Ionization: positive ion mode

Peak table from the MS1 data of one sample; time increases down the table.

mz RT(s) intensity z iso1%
276.002 79 1.5e1 - -
173.099 79 1.4e1 - -
383.078 80 1.9e1 - -
139.006 82 6.2e1 - -
420.981 82 2.2e1 - -
201.963 82 1.4e1 - -
451.996 83 2.4e1 - -
422.992 83 1.4e1 - -
401.958 84 3.7e1 - -
435.969 84 3.6e1 - -
453.005 84 1.6e1 - -
191.021 84 1.7e1 - -
175.031 85 4.2e1 - -
189.042 85 1.7e1 - -
365.112 85 1.4e1 - -
104.056 85 5.4e1 - -
269.976 85 3.8e1 - -
271.976 85 1.6e1 - -
145.018 86 2.2e1 - -
418.971 86 1.9e1 - -
134.044 86 1.8e1 - -
291.969 86 1.6e1 - -
432.978 86 2.9e1 - -
113.969 86 2.3e1 - -
307.084 86 2.1e1 - -
431.957 87 3.3e1 - -
191.021 87 1.7e1 - -
130.972 87 1.4e1 - -
148.061 87 2.8e1 - -
452.995 87 2.3e1 - -
175.026 88 3.9e1 - -
244.995 88 2.4e1 - -
450.986 89 5.3e1 - -
187.028 89 1.5e1 - -
449.975 89 5.8e1 - -
405.985 89 5.2e1 - -
143.035 89 4.7e1 - -
222.068 89 4.1e1 - -
452.986 89 3.6e1 - -
588.082 89 1.3e1 - -
113.027 90 4.7e1 - -
222.064 90 4.6e1 - -
141.022 90 4.5e1 - -
125.025 90 3.6e1 - -
431.950 90 2.3e1 - -
170.025 90 1.6e1 - -
143.039 90 4.9e1 - -
227.024 90 3.9e1 - -
125.029 91 4.7e1 1 16
451.988 91 2.5e1 - -
322.008 91 1.9e1 - -
391.985 92 3.2e1 - -
409.027 93 6.1e1 - -
147.034 93 4.5e1 - -
683.932 93 2.4e1 - -
157.019 93 5.8e1 - -
193.040 93 1.6e1 - -
453.001 93 1.5e1 - -
335.954 94 3.0e1 - -
187.113 94 2.1e1 - -
116.075 94 1.3e1 - -
128.955 95 2.5e1 - -
104.111 96 2.0e1 - -
130.972 96 2.3e1 - -
115.044 96 1.5e1 - -
153.043 96 1.4e1 - -
158.964 97 3.2e1 - -
673.186 98 2.9e1 - -
113.966 98 2.5e1 - -
256.132 98 1.7e1 - -
117.938 98 1.5e1 - -
141.963 100 5.6e1 - -
130.975 100 2.8e1 - -
124.053 100 2.7e1 - -
169.018 101 1.4e1 - -
182.082 101 2.2e1 - -
115.045 101 1.4e1 - -
129.018 102 1.4e1 - -
256.136 102 2.1e1 - -
127.043 102 1.6e1 - -
143.034 102 1.5e1 - -
170.087 104 2.8e1 - -
121.069 106 5.1e1 1 12
556.140 107 2.7e1 - -
278.573 107 1.6e1 - -
696.085 107 5.0e1 - -
323.591 107 2.3e1 - -
349.048 107 1.8e1 - -
385.093 108 4.7e1 - -
409.089 108 1.6e1 - -
130.970 109 3.4e1 - -
816.290 109 2.1e1 - -
277.073 109 1.8e1 - -
229.161 110 6.3e1 - -
113.037 110 6.0e1 - -
524.198 111 3.1e1 - -
217.958 111 3.5e1 - -
119.053 112 5.6e1 - -
189.959 112 4.3e1 - -
538.136 112 5.2e1 - -
